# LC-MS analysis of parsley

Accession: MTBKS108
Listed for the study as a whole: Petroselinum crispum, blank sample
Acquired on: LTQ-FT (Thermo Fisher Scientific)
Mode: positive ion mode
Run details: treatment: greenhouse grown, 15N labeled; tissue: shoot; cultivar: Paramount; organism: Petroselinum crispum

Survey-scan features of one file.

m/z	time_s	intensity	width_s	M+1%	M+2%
504.3165	4463	2.6e4	19	19	-
183.0859	4465	3.5e4	55	-	-
183.0863	4493	3.9e4	83	-	-
183.0865	4508	3.3e4	15	-	-
519.3210	4521	6.5e4	21	29	6
513.2906	4523	2.9e4	19	20	-
287.0827	4533	3.4e4	8	-	-
581.5922	4533	2.3e4	11	-	-
603.1859	4535	2.2e4	19	35	-
581.6267	4537	4.8e4	6	-	-
526.2348	4537	4.6e4	8	-	-
613.9379	4537	3.9e4	10	-	-
328.1176	4537	3.0e4	8	-	-
480.4758	4537	3.0e4	8	-	-
526.2461	4537	2.2e4	8	-	-
287.0833	4540	9.0e4	8	26	-
650.0396	4540	3.8e4	12	-	-
480.4691	4540	3.3e4	12	-	-
690.6659	4540	2.8e4	12	-	-
601.1379	4541	3.5e4	19	41	-
735.1908	4543	1.1e5	20	74	-
477.6061	4543	7.9e4	26	64	-
622.6340	4543	4.8e4	14	74	-
743.1769	4543	2.3e4	15	59	-
581.6087	4546	6.2e4	17	-	-
526.2189	4546	5.7e4	26	-	-
650.0311	4546	5.3e4	20	-	-
690.6566	4546	4.1e4	20	-	-
480.4633	4546	3.9e4	14	-	-
328.1178	4546	3.8e4	15	-	-
1381.2712	4546	3.8e4	20	-	-
552.5283	4546	3.5e4	20	-	-
878.2318	4546	2.6e4	12	113	-
850.0342	4546	2.3e4	14	-	-
590.2018	4547	8.0e4	24	36	-
592.1487	4547	7.2e4	22	80	-
525.2310	4547	3.7e4	15	-	-
1105.0307	4547	3.0e4	15	-	-
355.0773	4547	2.9e4	26	-	-
409.2881	4547	2.5e4	18	-	-
442.0300	4547	2.5e4	20	-	-
469.6197	4547	2.4e4	16	46	-
203.0331	4547	2.2e4	26	-	-
660.3951	4549	1.1e5	48	36	11
650.0188	4549	5.6e4	15	-	-
581.5983	4549	5.5e4	26	-	-
526.2081	4549	5.4e4	21	-	-
517.1855	4549	4.3e4	16	30	-
736.6860	4549	4.2e4	21	-	-
690.6447	4549	4.1e4	14	-	-
613.9088	4549	4.1e4	22	-	-
480.4540	4549	3.7e4	19	-	-
183.0859	4549	3.6e4	17	-	-
665.3506	4549	3.5e4	44	38	-
552.5197	4549	3.4e4	26	-	-
469.2645	4549	3.4e4	17	-	-
681.3242	4549	2.8e4	42	-	-
509.2571	4549	2.6e4	15	-	-
850.0177	4549	2.6e4	15	-	-
203.0339	4549	2.5e4	22	-	-
409.2767	4549	2.4e4	29	-	-
789.3045	4549	2.4e4	14	-	-
253.0858	4551	5.0e4	48	-	-
221.1657	4551	4.0e4	20	24	-
442.0217	4551	2.6e4	15	-	-
480.4592	4553	3.2e4	14	-	-
607.3475	4555	5.4e4	60	-	-
221.1666	4557	8.4e4	16	-	-
751.2356	4557	2.2e4	18	40	-
183.0862	4559	3.6e4	8	-	-
625.3579	4559	3.0e4	54	-	-
650.0065	4561	2.4e4	34	-	-
608.3508	4565	2.3e4	46	22	-
183.0860	4571	3.5e4	26	10	-
425.2383	4575	3.3e4	18	19	-
679.3894	4578	5.2e4	18	29	-
696.4158	4579	8.2e4	20	36	8
526.2319	4583	2.5e4	16	-	-
581.6241	4583	2.4e4	14	-	-
650.0493	4583	2.3e4	12	-	-
183.0860	4587	3.7e4	32	-	-
221.1634	4591	3.6e4	8	9	20
650.0146	4591	3.0e4	22	-	-
526.2086	4591	3.0e4	18	-	-
613.9043	4591	2.7e4	26	-	-
690.6389	4591	2.4e4	22	-	-
581.5941	4593	3.7e4	22	-	-
220.1693	4593	2.7e4	12	16	21
526.2039	4595	3.3e4	20	-	-
736.6802	4595	2.5e4	22	-	-
480.4492	4595	2.5e4	20	-	-
1381.2309	4595	2.3e4	26	-	-
581.6154	4597	3.1e4	8	-	-
650.0365	4597	2.8e4	22	-	-
526.2230	4597	2.7e4	10	-	-
613.9252	4597	2.4e4	10	-	-
526.1954	4599	2.3e4	22	-	-
253.0857	4601	2.5e4	10	24	-
381.2120	4603	2.5e4	18	-	-
183.0863	4605	3.7e4	26	-	-
715.2744	4607	2.5e4	16	38	-
581.5802	4607	2.2e4	10	-	-
183.0861	4609	3.9e4	14	-	-
222.1702	4611	3.3e4	14	-	-
253.0858	4615	3.0e4	14	-	-
187.1823	4625	3.5e4	26	16	-
187.1816	4628	3.0e4	28	19	-
489.2845	4639	4.7e4	26	29	-
372.2230	4639	4.0e4	24	16	-
524.3217	4639	2.3e4	26	31	-
1114.5351	4645	9.6e4	20	91	-
1114.2849	4645	7.1e4	20	167	-
1114.0354	4645	4.3e4	20	-	-
599.4093	4647	4.8e4	19	45	10
183.0861	4647	3.8e4	84	7	-
275.1901	4671	9.5e4	21	18	-
506.3320	4675	6.5e4	18	28	-
194.0932	4675	4.1e4	10	-	-
489.3053	4675	2.5e4	18	20	-
471.2948	4677	3.0e4	18	27	-
526.2127	4681	2.6e4	10	-	-
650.0231	4683	2.6e4	12	-	-
526.1937	4685	2.5e4	25	-	-
650.0082	4685	2.5e4	10	-	-
183.0860	4687	3.4e4	69	-	-
526.1833	4687	2.6e4	16	-	-
581.5604	4687	2.5e4	6	-	-
649.9747	4687	2.5e4	6	-	-
649.9907	4687	2.3e4	26	-	-
194.0930	4689	1.1e5	26	16	-
581.5817	4691	2.9e4	14	-	-
650.0001	4691	2.4e4	10	-	-
1104.9944	4691	2.3e4	34	-	-
613.8906	4691	2.3e4	14	-	-
581.5986	4693	4.2e4	22	-	-
526.2054	4693	3.7e4	24	-	-
526.1973	4693	3.3e4	24	-	-
1381.2402	4693	3.3e4	22	-	-
613.9090	4693	3.1e4	22	-	-
736.6803	4693	3.0e4	34	-	-
552.5195	4693	2.4e4	32	-	-
479.2804	4695	2.8e4	22	27	-
613.8988	4697	2.8e4	19	-	-
1381.2175	4697	2.3e4	32	-	-
251.1472	4699	4.4e4	8	-	-
650.0123	4699	3.7e4	21	-	-
581.5913	4699	3.4e4	21	-	-
480.4478	4699	2.7e4	24	-	-
690.6374	4699	2.4e4	32	-	-
552.5115	4699	2.3e4	34	-	-
478.2923	4699	2.3e4	20	22	34
183.0863	4717	3.6e4	35	-	-
381.2035	4728	5.9e4	19	21	-
739.4179	4728	5.1e4	19	47	13
397.1774	4728	3.1e4	21	22	-
357.2059	4730	3.5e4	27	24	21
734.4622	4730	2.2e4	17	-	-
637.3794	4766	5.2e4	22	39	6
493.3369	4766	2.9e4	17	27	-
331.2843	4766	2.6e4	22	-	-
183.0860	4770	3.9e4	90	-	-
1133.6732	4770	2.3e4	17	67	22
301.2161	4774	2.2e4	26	25	-
183.0863	4783	3.9e4	49	-	-
236.1856	4819	4.5e4	6	9	-
521.3253	4828	2.3e4	23	30	-
469.3570	4830	6.5e4	19	28	-
183.0856	4839	2.8e4	40	-	-
520.2787	4847	2.5e4	21	22	15
583.4141	4851	1.1e5	17	43	8
483.3210	4855	2.3e4	26	32	-
353.2684	4862	7.0e4	21	25	-
497.3106	4864	1.0e5	19	27	4
327.2316	4864	4.3e4	8	25	-
515.3212	4864	4.0e4	21	27	-
183.0861	4864	3.8e4	62	-	-
327.2317	4870	4.4e4	11	25	-
432.2262	4872	3.6e4	19	15	13
672.4161	4877	4.1e4	22	33	6
476.2522	4883	1.2e5	22	14	10
183.0863	4896	3.6e4	41	-	-
520.3399	4915	4.7e4	25	39	7
1041.6676	4918	5.5e4	14	53	16
183.0863	4918	3.8e4	99	-	-
327.2713	4923	2.2e4	23	-	-
193.0855	4932	3.1e4	23	16	-
581.6114	4934	2.4e4	19	-	-
341.2505	4934	2.3e4	41	21	-
782.5695	4936	9.1e4	214	50	-
487.2970	4936	3.3e4	27	-	-
204.1011	4936	3.1e4	21	17	-
526.2220	4936	2.2e4	19	-	-
728.2695	4938	2.8e4	19	40	-
327.2712	4938	2.7e4	21	-	-
785.4266	4940	1.1e5	37	39	8
517.1854	4940	9.4e4	19	35	5
193.0859	4940	4.0e4	20	16	-
193.0849	4940	2.5e4	12	-	-
581.6030	4940	2.2e4	14	-	-
204.1019	4942	4.7e4	25	15	-
